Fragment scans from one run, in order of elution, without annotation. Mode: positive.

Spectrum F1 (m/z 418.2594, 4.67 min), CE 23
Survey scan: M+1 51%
strong (>30%): 66.064 75.886 81.948 119.138 148.969 190.836

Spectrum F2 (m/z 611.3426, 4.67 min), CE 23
strong (>30%): 313.019 355.070 356.070
medium (5-30%): 221.084 239.095 240.094 295.008 299.061 300.061 357.067 372.101 416.038 550.193 565.241
weak (<5%): 108.025 184.073 369.084 415.036

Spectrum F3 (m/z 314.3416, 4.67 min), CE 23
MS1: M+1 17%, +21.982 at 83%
strong (>30%): 314.342
weak (<5%): 94.991 269.118 301.831

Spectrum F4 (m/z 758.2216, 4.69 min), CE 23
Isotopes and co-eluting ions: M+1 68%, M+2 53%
strong (>30%): 102.128 299.062 355.070 359.029 415.037 429.088 503.107
medium (5-30%): 149.045 167.056 184.073 221.085 225.043 239.094 281.051 295.104 341.019 673.317 758.223

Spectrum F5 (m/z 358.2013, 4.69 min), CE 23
strong (>30%): 358.368

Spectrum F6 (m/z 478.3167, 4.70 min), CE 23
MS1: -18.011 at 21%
strong (>30%): 60.985 120.990 126.906 261.799 372.448 387.254

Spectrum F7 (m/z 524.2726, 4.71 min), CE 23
strong (>30%): 184.073 524.272
weak (<5%): 104.107 164.008 167.980 185.077 186.078 463.218 481.229 506.352

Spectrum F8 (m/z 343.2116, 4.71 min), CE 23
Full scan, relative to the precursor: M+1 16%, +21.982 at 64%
strong (>30%): 54.035 56.021 92.867 151.870 216.857 221.171 332.341

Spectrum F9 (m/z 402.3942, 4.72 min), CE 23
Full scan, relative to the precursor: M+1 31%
strong (>30%): 402.399
weak (<5%): 74.914 134.820 166.904 304.122 340.359 366.354

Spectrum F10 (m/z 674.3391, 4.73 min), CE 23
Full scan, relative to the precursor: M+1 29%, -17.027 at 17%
strong (>30%): 184.073 330.994
medium (5-30%): 133.086 312.982 358.988 371.108 375.752 387.056 401.334 415.051 556.257 600.247
weak (<5%): 166.933 173.909 240.017 284.988

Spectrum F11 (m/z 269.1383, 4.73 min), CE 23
strong (>30%): 269.099
weak (<5%): 269.190

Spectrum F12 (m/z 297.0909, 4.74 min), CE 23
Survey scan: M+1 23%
strong (>30%): 297.091
weak (<5%): 52.921 131.928

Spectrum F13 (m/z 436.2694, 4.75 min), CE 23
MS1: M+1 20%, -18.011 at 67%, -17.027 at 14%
strong (>30%): 123.015 188.098 201.212 247.034

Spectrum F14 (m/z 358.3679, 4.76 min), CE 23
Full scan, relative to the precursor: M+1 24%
strong (>30%): 358.368

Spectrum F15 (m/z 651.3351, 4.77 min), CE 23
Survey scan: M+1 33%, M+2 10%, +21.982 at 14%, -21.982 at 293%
strong (>30%): 651.335
weak (<5%): 184.073 577.263 595.273

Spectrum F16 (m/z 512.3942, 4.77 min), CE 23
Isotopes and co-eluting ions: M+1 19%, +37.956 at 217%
strong (>30%): 73.879 89.060 102.128 133.086 149.033 181.196 321.018 327.131 327.201 362.178

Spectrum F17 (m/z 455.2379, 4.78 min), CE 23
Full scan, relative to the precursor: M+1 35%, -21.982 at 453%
strong (>30%): 455.238
medium (5-30%): 62.982
weak (<5%): 105.046 122.043 141.169 176.173 194.903 254.860 274.947 308.966

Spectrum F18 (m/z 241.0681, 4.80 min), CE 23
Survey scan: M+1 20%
strong (>30%): 59.934 84.076 173.025 181.825 241.068

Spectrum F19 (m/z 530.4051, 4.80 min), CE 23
strong (>30%): 164.008 389.305 487.243
medium (5-30%): 120.966 367.285 389.267 441.237
weak (<5%): 106.898 115.063 151.000 177.959 224.757 336.371 484.279

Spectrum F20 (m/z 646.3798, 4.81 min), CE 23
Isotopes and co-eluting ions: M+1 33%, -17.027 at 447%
strong (>30%): 184.073
medium (5-30%): 70.970 87.007 87.884 105.907 134.015 162.007 171.950 191.216 371.372 440.852 466.240

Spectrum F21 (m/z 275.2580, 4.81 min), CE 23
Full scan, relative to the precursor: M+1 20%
strong (>30%): 63.027 178.976

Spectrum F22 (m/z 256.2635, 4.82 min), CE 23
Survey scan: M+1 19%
strong (>30%): 256.263

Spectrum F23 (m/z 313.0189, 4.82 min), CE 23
strong (>30%): 65.896 105.034 164.142 167.034 195.029 239.019 280.031 299.062 303.989 308.093

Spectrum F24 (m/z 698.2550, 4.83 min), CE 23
strong (>30%): 184.073 664.453
medium (5-30%): 221.085 239.095 295.104 341.124 369.123 537.343 606.415
weak (<5%): 135.893 222.089 226.990 590.255

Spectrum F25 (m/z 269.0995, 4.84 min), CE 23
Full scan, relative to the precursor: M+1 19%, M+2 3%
strong (>30%): 269.099
weak (<5%): 269.190 269.226 269.247 269.265

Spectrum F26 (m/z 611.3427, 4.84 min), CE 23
strong (>30%): 313.019 355.070 356.071
medium (5-30%): 73.047 83.002 132.019 221.085 239.095 246.927 299.062 300.062 357.069 369.083 401.982 415.041 416.038 490.059
weak (<5%): 368.391

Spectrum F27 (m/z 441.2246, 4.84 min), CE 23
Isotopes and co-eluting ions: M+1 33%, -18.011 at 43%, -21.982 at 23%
strong (>30%): 441.224
weak (<5%): 62.055 63.927 277.338 326.846

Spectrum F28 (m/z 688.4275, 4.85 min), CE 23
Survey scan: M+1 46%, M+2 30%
strong (>30%): 184.074 218.004 357.068 369.082 431.087 432.086 433.086 629.344
medium (5-30%): 87.864 241.091 313.020 326.173 486.506 538.757

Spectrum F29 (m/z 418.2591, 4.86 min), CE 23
strong (>30%): 106.131 189.119 236.933 238.252

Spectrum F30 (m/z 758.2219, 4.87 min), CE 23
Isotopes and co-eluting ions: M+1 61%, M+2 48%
strong (>30%): 102.128 299.062 355.070 359.029 415.036 429.088 503.107 673.317
medium (5-30%): 149.045 167.055 221.085 225.044 239.094 281.051 295.103 341.018 758.224
weak (<5%): 184.074

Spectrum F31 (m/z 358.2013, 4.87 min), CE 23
strong (>30%): 358.368
weak (<5%): 358.068

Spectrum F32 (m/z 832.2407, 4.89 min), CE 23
strong (>30%): 355.070
medium (5-30%): 88.978 89.070 221.085 239.096 281.051 299.063 355.091 359.027 415.038 429.090 473.538 503.108 525.117 599.490

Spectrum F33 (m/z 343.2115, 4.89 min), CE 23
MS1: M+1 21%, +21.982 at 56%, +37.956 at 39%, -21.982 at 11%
strong (>30%): 157.801 274.290 283.263
medium (5-30%): 54.051 63.904 232.760 235.117 261.936

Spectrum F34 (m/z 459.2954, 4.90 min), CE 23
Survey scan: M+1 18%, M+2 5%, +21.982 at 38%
strong (>30%): 70.976 90.103 320.063 388.713 417.236

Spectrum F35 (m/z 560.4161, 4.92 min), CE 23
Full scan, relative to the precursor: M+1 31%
strong (>30%): 102.128 184.074
medium (5-30%): 92.997

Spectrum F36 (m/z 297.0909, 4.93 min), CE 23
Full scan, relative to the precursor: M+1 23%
strong (>30%): 297.091
weak (<5%): 60.970 72.879 233.217 281.050

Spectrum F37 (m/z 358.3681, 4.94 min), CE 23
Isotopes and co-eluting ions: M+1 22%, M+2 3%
strong (>30%): 358.368
weak (<5%): 358.070 358.201

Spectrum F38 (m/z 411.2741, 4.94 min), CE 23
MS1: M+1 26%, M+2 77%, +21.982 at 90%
strong (>30%): 178.033 190.985 346.299 376.319

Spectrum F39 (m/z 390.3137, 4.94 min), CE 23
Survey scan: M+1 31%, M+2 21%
strong (>30%): 61.949 90.971 92.093 138.921 194.011 213.805 364.325

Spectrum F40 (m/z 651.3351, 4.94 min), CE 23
strong (>30%): 184.073 651.334
medium (5-30%): 185.077

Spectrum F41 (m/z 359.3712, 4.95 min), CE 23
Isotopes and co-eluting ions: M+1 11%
strong (>30%): 359.371
weak (<5%): 50.951 53.922 57.049 133.973 233.889 316.306 319.772

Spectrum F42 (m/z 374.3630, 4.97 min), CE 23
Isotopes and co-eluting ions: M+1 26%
strong (>30%): 374.363
weak (<5%): 96.019 123.034 302.240 339.892 356.316

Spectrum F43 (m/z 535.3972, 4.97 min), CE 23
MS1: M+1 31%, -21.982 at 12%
strong (>30%): 535.397
weak (<5%): 61.058 67.882 69.060 102.076 134.002 226.910 281.052 299.062 320.975

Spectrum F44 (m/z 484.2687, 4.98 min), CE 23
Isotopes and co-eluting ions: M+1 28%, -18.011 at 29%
strong (>30%): 484.274
medium (5-30%): 89.060 105.010 133.086 141.930 202.066 208.021 372.185

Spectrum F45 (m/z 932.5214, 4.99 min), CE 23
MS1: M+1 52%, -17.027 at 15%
strong (>30%): 451.015 562.133 698.153
medium (5-30%): 122.927 159.921 267.222 305.313

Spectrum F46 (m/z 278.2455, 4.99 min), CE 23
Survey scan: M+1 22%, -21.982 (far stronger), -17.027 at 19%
strong (>30%): 278.245
medium (5-30%): 57.910 163.989

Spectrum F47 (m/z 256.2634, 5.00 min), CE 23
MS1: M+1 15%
strong (>30%): 256.263

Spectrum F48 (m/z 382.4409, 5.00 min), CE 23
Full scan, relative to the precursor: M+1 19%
strong (>30%): 382.441
weak (<5%): 52.894 75.908 79.097 103.131 146.992 250.739 362.320

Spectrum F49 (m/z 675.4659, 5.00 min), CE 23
strong (>30%): 184.073
weak (<5%): 202.090 229.068 324.186 339.017 384.280 528.301

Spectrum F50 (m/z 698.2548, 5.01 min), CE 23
strong (>30%): 184.074 515.369 639.363
medium (5-30%): 107.983 134.150 239.095 295.103 369.123 619.097 652.190 664.456

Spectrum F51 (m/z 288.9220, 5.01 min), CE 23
strong (>30%): 256.263
medium (5-30%): 53.963 60.078 90.977 220.934 257.267

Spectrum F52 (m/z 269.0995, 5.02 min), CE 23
strong (>30%): 269.099
weak (<5%): 69.047 139.817 151.878 202.066

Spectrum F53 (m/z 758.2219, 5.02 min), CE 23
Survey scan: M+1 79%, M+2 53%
strong (>30%): 281.051 299.062 355.070 429.088 503.107 758.223
medium (5-30%): 184.074 221.085 239.095 282.051 283.263 295.103 300.062 359.029 415.037 430.089 503.061 504.107

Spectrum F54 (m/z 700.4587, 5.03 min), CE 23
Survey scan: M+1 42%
strong (>30%): 459.182
medium (5-30%): 184.073 293.120 441.172 458.186 700.452
weak (<5%): 203.239 641.373

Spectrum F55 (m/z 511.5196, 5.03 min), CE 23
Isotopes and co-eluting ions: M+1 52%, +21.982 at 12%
strong (>30%): 59.042 113.979 155.954 156.822 325.368 379.183 506.019

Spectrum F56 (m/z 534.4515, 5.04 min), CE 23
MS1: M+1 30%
strong (>30%): 534.451
medium (5-30%): 393.328
weak (<5%): 98.867 123.893 256.263 266.202 277.913 340.925 393.299

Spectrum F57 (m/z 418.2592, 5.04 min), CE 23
strong (>30%): 71.086 98.984 123.058 159.162 259.206 363.173

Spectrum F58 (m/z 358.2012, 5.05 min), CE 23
strong (>30%): 68.036 358.203

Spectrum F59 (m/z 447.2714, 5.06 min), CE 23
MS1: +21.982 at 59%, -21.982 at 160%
strong (>30%): 447.271
medium (5-30%): 429.145
weak (<5%): 61.944 84.887 97.971 373.198 397.833

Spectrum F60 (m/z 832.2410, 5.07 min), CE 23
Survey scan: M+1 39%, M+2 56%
strong (>30%): 299.061 355.070
medium (5-30%): 131.056 153.191 184.846 192.773 221.084 239.095 281.051 334.354 338.787 340.937 415.038 429.089 720.373

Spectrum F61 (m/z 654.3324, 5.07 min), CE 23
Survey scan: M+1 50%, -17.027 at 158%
strong (>30%): 184.073 622.404
medium (5-30%): 75.024 283.151 289.922 396.441 439.514 466.871

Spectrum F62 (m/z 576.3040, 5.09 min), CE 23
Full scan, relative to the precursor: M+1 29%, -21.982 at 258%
strong (>30%): 576.304
weak (<5%): 72.054 95.999 102.128 160.926 167.980 168.162 173.807 184.073 202.065 406.002 515.251 524.044 533.259 565.154

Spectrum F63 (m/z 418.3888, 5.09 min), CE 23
strong (>30%): 418.391
medium (5-30%): 363.173
weak (<5%): 121.086 133.065 146.086 149.877 259.205 270.299 273.263 279.791 281.726 400.286

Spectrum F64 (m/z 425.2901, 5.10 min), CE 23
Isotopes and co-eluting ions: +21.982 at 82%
strong (>30%): 59.029 365.193

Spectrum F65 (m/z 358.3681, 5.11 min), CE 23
strong (>30%): 358.368
weak (<5%): 66.100 130.011 149.808 177.790 220.961 296.053 299.138 302.679 307.750 308.039 325.314

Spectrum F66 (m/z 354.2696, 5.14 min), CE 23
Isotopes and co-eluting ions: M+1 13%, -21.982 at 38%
strong (>30%): 354.269
weak (<5%): 97.101 111.117 285.009 319.299

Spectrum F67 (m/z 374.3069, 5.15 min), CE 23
strong (>30%): 326.341

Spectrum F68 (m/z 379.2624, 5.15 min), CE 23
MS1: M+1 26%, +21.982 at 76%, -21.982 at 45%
strong (>30%): 379.262
weak (<5%): 89.060 183.960 212.976

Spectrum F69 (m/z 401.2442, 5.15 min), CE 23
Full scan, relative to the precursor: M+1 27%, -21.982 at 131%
strong (>30%): 401.245
weak (<5%): 71.085 95.086 109.101 118.105 145.047 239.237 357.325

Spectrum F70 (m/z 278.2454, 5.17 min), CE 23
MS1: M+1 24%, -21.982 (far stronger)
strong (>30%): 278.245
medium (5-30%): 209.991 236.908 261.097

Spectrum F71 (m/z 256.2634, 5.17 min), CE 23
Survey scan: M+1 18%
strong (>30%): 256.263

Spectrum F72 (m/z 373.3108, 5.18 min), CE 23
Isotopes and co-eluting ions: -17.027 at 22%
strong (>30%): 54.081 109.076 110.947 178.153 326.343 357.067

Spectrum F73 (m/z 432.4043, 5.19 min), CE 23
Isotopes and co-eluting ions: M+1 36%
strong (>30%): 72.018 148.111 195.828 232.068 313.204 327.077

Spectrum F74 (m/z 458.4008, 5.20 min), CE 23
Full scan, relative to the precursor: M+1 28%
strong (>30%): 59.010 124.059 238.815 364.078 450.154

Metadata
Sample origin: Homo sapiens
MS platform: Thermo Orbitrap Exploris 240
Treatment: HCMV infection (TB40/E-GFP)
Material: cultured fibroblast cells
Time: 72 hours post infection
Strain: HFF-hTERT fibroblasts
Sample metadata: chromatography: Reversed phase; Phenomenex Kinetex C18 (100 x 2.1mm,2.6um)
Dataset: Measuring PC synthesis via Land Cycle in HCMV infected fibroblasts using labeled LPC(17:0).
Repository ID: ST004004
